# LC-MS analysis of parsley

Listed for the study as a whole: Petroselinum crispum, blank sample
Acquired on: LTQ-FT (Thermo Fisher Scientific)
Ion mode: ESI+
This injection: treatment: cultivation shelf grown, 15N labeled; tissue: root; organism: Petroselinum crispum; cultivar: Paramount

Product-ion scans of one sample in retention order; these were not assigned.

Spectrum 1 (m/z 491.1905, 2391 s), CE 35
# intense, > 30 %
161.1113	163.0523	311.2002	323.1588	341.0877	455.2214	473.3857
# moderate, 5–30 %
175.0208	187.0363	199.0211	217.0669	277.2220	283.3240	291.1404	301.1855	329.1794	343.2702	359.0012	425.2285	437.2845	443.0587	472.6674

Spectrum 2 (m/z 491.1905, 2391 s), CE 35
# intense, > 30 %
161.0336	162.9887	164.0501	311.1722	312.1850	323.1710	324.2577	341.1022	456.3227	473.1855	474.2226
# moderate, 5–30 %
174.9200	179.1902	187.0280	217.1628	301.2747	342.1541	343.1556	344.4259	425.2645	438.3533	455.2368

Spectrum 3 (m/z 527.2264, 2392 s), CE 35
# intense, > 30 %
365.2908	490.8872	509.2316
# moderate, 5–30 %
311.1982	323.2139	329.3862	341.1639	342.3144	395.3015	405.4384	445.4453	453.3973	462.4007	472.5707	483.4233	491.9518	497.2256	506.0267
# faint, ≤ 5 %
339.2087	429.1317	442.2242	447.0287

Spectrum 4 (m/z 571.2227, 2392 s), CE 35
# intense, > 30 %
377.0641	534.9232	552.7912	553.4500
# moderate, 5–30 %
231.0496	248.9260	323.1877	341.4150	357.0690	359.0042	388.7752	395.1821	407.2904	424.7993	439.1964	440.9352	490.8801	495.4318	517.5398	527.2345	533.8116	561.5921

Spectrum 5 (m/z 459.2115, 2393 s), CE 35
# intense, > 30 %
251.1782
# moderate, 5–30 %
250.2777	413.0683
# faint, ≤ 5 %
130.9926	427.2380

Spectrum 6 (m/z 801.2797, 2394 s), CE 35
# intense, > 30 %
319.1872	374.9672	392.4604	393.0934	410.9175	441.1552	458.9864
# moderate, 5–30 %
230.9780	249.0683	252.8302	273.1649	301.1034	357.1760	405.2709	422.9562	471.3310	537.0636	671.3340	680.5092	727.3585	757.3197	782.2928

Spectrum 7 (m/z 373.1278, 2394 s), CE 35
# intense, > 30 %
343.0683	355.1544
# moderate, 5–30 %
219.1139	311.0800	325.1875
# faint, ≤ 5 %
234.9446	313.2407	323.3701	328.9628	337.2600	357.1441

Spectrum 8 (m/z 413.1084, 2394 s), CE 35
# intense, > 30 %
251.1006	309.1615	395.1930
# moderate, 5–30 %
131.0155	327.1938	351.2879	377.2359	381.1853	394.4256
# faint, ≤ 5 %
147.0801	193.0515	250.0155	288.2250	308.1641	369.2694	403.3543

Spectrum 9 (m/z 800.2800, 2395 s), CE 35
# intense, > 30 %
231.1164	319.2328	374.9737	392.9471	410.9645	459.3196	756.6942
# moderate, 5–30 %
248.8966	273.1896	357.1479	405.2277	410.2054	440.9440	458.4118	482.2778	537.1765	613.0515	636.8005	733.8275	755.4523	768.4618	781.5253

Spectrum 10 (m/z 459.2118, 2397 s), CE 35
# intense, > 30 %
251.0686
# moderate, 5–30 %
413.1516
# faint, ≤ 5 %
131.1013	427.3456

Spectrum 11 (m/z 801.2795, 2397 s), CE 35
# intense, > 30 %
319.2218	392.9138	410.9082	441.1761
# moderate, 5–30 %
231.0684	248.9346	253.0509	273.1942	301.0919	315.3428	357.0839	375.0940	391.8413	405.2314	423.1021	458.6927	459.3927	595.2420	757.6989	778.2195	782.6488	783.4971

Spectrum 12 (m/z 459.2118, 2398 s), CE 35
# intense, > 30 %
251.1388
# moderate, 5–30 %
252.1919	413.1813
# faint, ≤ 5 %
131.0793	414.2351	427.3236

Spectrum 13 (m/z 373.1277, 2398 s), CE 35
# intense, > 30 %
343.0312	355.1912
# moderate, 5–30 %
219.0699	323.1252	325.1840
# faint, ≤ 5 %
175.0605	311.2303	313.1580	329.1299	331.2388	341.3021	364.3680

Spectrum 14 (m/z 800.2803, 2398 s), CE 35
# intense, > 30 %
319.1920	374.9874	393.0450	410.9814
# moderate, 5–30 %
230.9427	235.2384	243.1289	248.9755	252.9086	339.3141	356.9297	405.2229	409.3373	423.2260	440.7485	453.2928	458.8582	490.7056	619.6353	665.6409	755.6395	781.4825

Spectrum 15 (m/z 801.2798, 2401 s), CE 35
# intense, > 30 %
374.9627	392.9342	410.8087
# moderate, 5–30 %
231.0247	248.9734	253.1509	271.2112	273.1435	301.1806	319.1242	357.1718	393.9691	405.1380	423.2374	441.1816	459.0576	519.1851	757.0330	782.5774
# faint, ≤ 5 %
355.0132	356.4056	537.2594

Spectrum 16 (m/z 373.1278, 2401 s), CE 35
# intense, > 30 %
343.0873	355.1757
# moderate, 5–30 %
219.0088	311.2751	313.1327	325.2460	329.1821
# faint, ≤ 5 %
200.9962	299.2112	323.1838	327.0472	337.2433

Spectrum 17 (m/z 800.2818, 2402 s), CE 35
# intense, > 30 %
231.1449	319.1563	374.7245	392.9649	410.9023	441.0744
# moderate, 5–30 %
248.9836	321.1658	339.0677	357.1963	375.3297	405.3675	459.1500	631.0764	648.3631	670.2087	696.4848	731.2252	744.6935	754.1968	755.7101	767.5395

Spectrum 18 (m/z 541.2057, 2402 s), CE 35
# intense, > 30 %
525.9929
# moderate, 5–30 %
355.1628	372.0278	372.9872	374.2308	379.2762	497.2650	504.9814	510.9051	520.3451	523.2695	526.6091	529.5309	532.3504
# faint, ≤ 5 %
200.9067	342.6693	411.2208	418.9025	449.3173	487.3304	502.0091	522.2488

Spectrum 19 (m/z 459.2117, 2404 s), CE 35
# intense, > 30 %
251.1203
# moderate, 5–30 %
252.2363	413.1449
# faint, ≤ 5 %
131.0023	427.2791

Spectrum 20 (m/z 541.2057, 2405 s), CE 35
# intense, > 30 %
373.2012	504.9455	522.7475	523.4432	526.0136
# moderate, 5–30 %
311.2762	335.2155	337.1469	355.2302	374.0271	379.2261	419.2742	449.3848	496.2784	497.3988	506.0534	509.2283	510.4685	515.8095	520.1643	529.2935	532.3614

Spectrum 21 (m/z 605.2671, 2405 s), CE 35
# intense, > 30 %
458.3737	459.2632	561.2507	570.3282	588.3023	589.3886
# moderate, 5–30 %
312.2968	313.1601	383.2861	392.9341	411.0103	422.0475	429.1630	440.3700	445.3823	476.0972	501.1505	533.4179	547.1249	552.7973	563.3270	571.3594

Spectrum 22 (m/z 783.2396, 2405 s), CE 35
# intense, > 30 %
287.2191	535.2378
# moderate, 5–30 %
329.2020	517.2348	577.2255	765.3289
# faint, ≤ 5 %
449.1442	559.1047

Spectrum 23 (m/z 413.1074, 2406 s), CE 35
# intense, > 30 %
131.0676	251.0803	309.2074	351.2867	395.3081
# moderate, 5–30 %
185.1231	288.0577	327.2217	353.1570	377.2163	381.2234	394.4060
# faint, ≤ 5 %
193.0256	205.0151	289.0714	301.2024	308.2087	359.0276	367.1959	369.3317	380.4182	403.4840

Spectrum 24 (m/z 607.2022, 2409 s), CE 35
# intense, > 30 %
459.1510	588.3062	589.3802
# moderate, 5–30 %
277.2413	278.1463	311.2536	393.0662	410.4275	422.4333	431.2368	440.4053	441.4026	457.1157	458.2302	476.4909	477.3917	494.1863	531.2691	534.2064	561.0554	570.4416	571.2327

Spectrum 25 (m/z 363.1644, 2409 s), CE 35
# intense, > 30 %
345.1736
# moderate, 5–30 %
183.0128
# faint, ≤ 5 %
200.9542	317.1906	327.3300	354.2930

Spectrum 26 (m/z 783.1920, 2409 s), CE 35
# intense, > 30 %
287.2268	535.2067
# moderate, 5–30 %
329.2072	517.2187
# faint, ≤ 5 %
449.3458	559.2513	577.1076	765.2253

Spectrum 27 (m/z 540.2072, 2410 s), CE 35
# intense, > 30 %
337.2523	354.2318	355.1957	372.9601	379.2556	504.9633	523.1463	525.7004
# moderate, 5–30 %
201.1533	372.0988	373.9999	387.4064	409.3590	419.1874	455.4111	477.1888	488.7572	495.2043	497.4051	505.6724	511.2870	520.2003

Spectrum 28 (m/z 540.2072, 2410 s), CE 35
# intense, > 30 %
373.0123	377.3347	410.2104	469.2761	478.7744	521.6995	522.4868	530.8948	532.0717
# moderate, 5–30 %
175.1104	355.1047	364.4001	399.3687	403.4061	424.8517	465.4734	481.2637	490.9471	495.4819	505.0507	509.3918	525.5605

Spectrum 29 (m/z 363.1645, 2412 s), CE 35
# intense, > 30 %
345.1365
# moderate, 5–30 %
183.0308
# faint, ≤ 5 %
200.9463	327.2326	354.1643

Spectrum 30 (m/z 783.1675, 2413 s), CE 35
# intense, > 30 %
287.1563	535.2012
# moderate, 5–30 %
329.1029	517.2546	765.3133
# faint, ≤ 5 %
449.1098	559.1071	577.1465

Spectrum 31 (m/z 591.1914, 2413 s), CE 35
# intense, > 30 %
381.1912	415.2272	442.9366	458.2306	459.2087	554.3505	555.3221	572.2404	573.2832	581.8868
# moderate, 5–30 %
277.1161	312.9033	362.7167	374.8218	429.4218	432.3757	461.0238	468.3809	469.4654	475.0681	547.3539	562.4716

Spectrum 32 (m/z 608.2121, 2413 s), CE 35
# intense, > 30 %
393.0967	410.9698	589.3050
# moderate, 5–30 %
231.1439	271.1216	288.9804	357.2073	374.9119	391.0666	392.3472	410.1144	412.0490	426.9001	429.4229	440.4683	441.3222	459.3294	561.0231	571.3645	572.1818	590.3984	591.0814

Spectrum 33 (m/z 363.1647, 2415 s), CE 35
# intense, > 30 %
345.1780
# moderate, 5–30 %
183.0064
# faint, ≤ 5 %
201.1432	317.2906	327.1987	354.1289

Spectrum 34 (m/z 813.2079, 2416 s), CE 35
# intense, > 30 %
271.1155	433.2286	681.2415
# moderate, 5–30 %
519.2609	595.2040	637.2325	651.3469	727.2516	780.5063	781.5279	795.3075
# faint, ≤ 5 %
565.3047	633.2955	663.2309	763.5361	768.9839	794.6125

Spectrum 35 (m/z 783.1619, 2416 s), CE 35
# intense, > 30 %
287.0831	535.2916
# moderate, 5–30 %
517.2885	577.2512	765.3798
# faint, ≤ 5 %
329.1045	449.1410	559.2010	747.1342

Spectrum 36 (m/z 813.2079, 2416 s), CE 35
# intense, > 30 %
271.1072	433.2061	681.2147	682.3726
# moderate, 5–30 %
272.2002	434.1874	519.1230	595.2368	637.3354	651.2698	727.1642	763.4609	781.4097	782.4462	795.3754
# faint, ≤ 5 %
520.2190	565.4221	596.2615	652.1979	663.2748	728.1238	769.3000

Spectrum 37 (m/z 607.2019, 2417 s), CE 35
# intense, > 30 %
231.0771	392.9222	410.8484	589.2876
# moderate, 5–30 %
248.9304	289.1747	375.0046	391.2148	394.0917	409.2513	411.9963	428.1755	429.0102	441.3591	458.2002	459.2224	531.1912	546.8565	571.3391	572.3185	590.2677	590.8779

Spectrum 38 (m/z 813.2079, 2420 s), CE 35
# intense, > 30 %
271.1155	433.1840	681.2268
# moderate, 5–30 %
519.1860	595.2724	637.3348	651.2820	727.1567	780.4731	781.4332
# faint, ≤ 5 %
475.2137	565.3072	663.3035	794.5914	795.4974

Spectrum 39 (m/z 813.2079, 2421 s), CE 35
# intense, > 30 %
271.1149	433.1749	681.2272
# moderate, 5–30 %
272.1788	434.2515	519.2885	565.2404	595.2304	637.2742	651.2568	682.3121	727.1633	781.4488
# faint, ≤ 5 %
596.3148	728.2797	763.4852	769.2586	782.3984	795.2872

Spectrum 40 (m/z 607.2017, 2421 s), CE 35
# intense, > 30 %
231.1688	392.8370	409.1755	410.1871	410.8992	588.9241	589.7693
# moderate, 5–30 %
248.8938	250.0352	356.7161	375.0211	391.0856	394.1093	408.3488	412.1246	426.9197	429.1517	431.2684	459.0246	564.4565	571.2401	590.8050

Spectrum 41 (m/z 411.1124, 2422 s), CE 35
# intense, > 30 %
202.9915	393.2651
# moderate, 5–30 %
162.9869	204.1491	231.1233	249.2092	287.1738	289.0806	325.1033	348.9315	365.3252	367.2726	375.1443	389.1211	392.3982	402.2242
# faint, ≤ 5 %
181.2039	212.9193	281.0984	351.1836	380.4081	382.7074

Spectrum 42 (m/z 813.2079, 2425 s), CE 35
# intense, > 30 %
271.0570	433.1685	681.2217
# moderate, 5–30 %
519.2413	565.1821	595.2252	637.3403	651.3036	727.2387	781.5737
# faint, ≤ 5 %
663.1744	769.2953	780.4002	795.3743

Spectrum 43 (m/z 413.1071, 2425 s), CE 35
# intense, > 30 %
395.0572
# moderate, 5–30 %
309.3508	377.0961
# faint, ≤ 5 %
131.0880	251.1922	327.2396	348.0686	359.2258	368.7400

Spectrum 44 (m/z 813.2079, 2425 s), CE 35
# intense, > 30 %
271.1019	433.1731	681.2388
# moderate, 5–30 %
272.1786	434.2751	519.1693	565.3495	595.1838	637.2267	651.2673	682.2870	727.2253	781.4484
# faint, ≤ 5 %
475.2088	520.2464	596.2999	663.2861	728.2934	769.4012	795.3587

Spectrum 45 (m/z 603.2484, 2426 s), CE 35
# intense, > 30 %
567.2968	585.3203
# moderate, 5–30 %
311.1425	419.3476	437.3851	455.2365	473.3365	549.5113	566.5428	584.4424
# faint, ≤ 5 %
275.1109	387.1580	436.5363	541.5510	558.6625

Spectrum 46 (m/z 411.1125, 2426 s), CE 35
# intense, > 30 %
203.1358	393.1822
# moderate, 5–30 %
204.1056	231.0539	248.8846	287.2718	289.2296	292.8867	321.1566	323.2136	336.3325	345.3539	349.4010	357.8808	367.3091	375.1266	379.0430	386.2339	396.4864	401.6582	402.3393
# faint, ≤ 5 %
369.2208

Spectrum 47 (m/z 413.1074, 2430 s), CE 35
# intense, > 30 %
395.1478
# moderate, 5–30 %
377.1275	394.4680
# faint, ≤ 5 %
147.1203	204.9585	251.2415	283.2394	309.2919	359.0992	367.3512

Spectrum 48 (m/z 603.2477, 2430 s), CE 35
# intense, > 30 %
567.4122	585.3095
# moderate, 5–30 %
311.2186	387.2722	419.2732	437.3126	455.2441	549.2916	566.5069	584.3460
# faint, ≤ 5 %
275.0335	359.2654	473.2875	491.4612	559.0180

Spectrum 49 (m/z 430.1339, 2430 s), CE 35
# intense, > 30 %
395.0570	412.9017
# moderate, 5–30 %
377.1657	412.2308
# faint, ≤ 5 %
147.0117	307.2133	359.1895	393.4458	411.2224

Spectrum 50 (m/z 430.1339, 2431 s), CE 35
# intense, > 30 %
395.0656	412.9495
# moderate, 5–30 %
377.1096	396.1705	412.2151	413.9739
# faint, ≤ 5 %
147.0374	359.0679	378.2055

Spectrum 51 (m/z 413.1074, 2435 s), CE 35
# intense, > 30 %
395.0240
# moderate, 5–30 %
205.1642	377.1288
# faint, ≤ 5 %
147.0255	251.1461	271.1876	301.1927	309.2227	346.3289	351.1771	359.1346

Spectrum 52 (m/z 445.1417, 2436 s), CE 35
# intense, > 30 %
253.0758
# moderate, 5–30 %
161.0595	193.1349	252.2179
# faint, ≤ 5 %
235.0462	427.2280

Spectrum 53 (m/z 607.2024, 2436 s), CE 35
# intense, > 30 %
230.9772	374.9084	392.9279	408.8461	410.3630	411.0260	426.8192	588.5823
# moderate, 5–30 %
203.1172	248.9325	252.9927	357.0771	391.3623	394.0588	411.9159	431.4384	467.0547	516.3242	570.3747	571.3923	589.5391	594.9792

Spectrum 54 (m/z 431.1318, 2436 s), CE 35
# intense, > 30 %
395.0629	412.8750
# moderate, 5–30 %
377.0331	396.1382	414.0477
# faint, ≤ 5 %
147.0385	359.1522	412.0020

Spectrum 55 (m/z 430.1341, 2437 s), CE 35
# intense, > 30 %
395.0609	412.8138
# moderate, 5–30 %
377.2036	411.4141
# faint, ≤ 5 %
147.1144	307.2816	359.1252

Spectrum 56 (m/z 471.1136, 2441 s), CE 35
# intense, > 30 %
223.0331
# moderate, 5–30 %
427.3095	435.1891	452.2530	453.2831
# faint, ≤ 5 %
231.1092	309.2090	339.2051	340.2516	461.5356

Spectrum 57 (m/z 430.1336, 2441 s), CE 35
# intense, > 30 %
395.1011	412.8059
# moderate, 5–30 %
377.2153	411.2367
# faint, ≤ 5 %
146.9862	307.2451	358.9714	393.3264	399.1338

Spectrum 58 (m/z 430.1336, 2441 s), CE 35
# intense, > 30 %
395.0331	412.8780
# moderate, 5–30 %
377.1080	396.1489	414.0399
# faint, ≤ 5 %
147.0245	359.0347	378.2441

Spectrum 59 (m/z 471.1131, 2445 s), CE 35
# intense, > 30 %
223.0502
# moderate, 5–30 %
427.2889	453.3311
# faint, ≤ 5 %
230.9695	309.3304	339.2187	385.1840	435.1722

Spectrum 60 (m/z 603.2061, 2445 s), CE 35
# intense, > 30 %
223.0780	437.2467	567.3521	584.7354	585.4332
# moderate, 5–30 %
269.3331	287.1475	423.0605	433.1490	441.1547	444.8900	454.5000	455.2778	470.8129	471.7031	472.5304	473.2681	481.5109	557.3691	566.6400	580.8114	593.9551
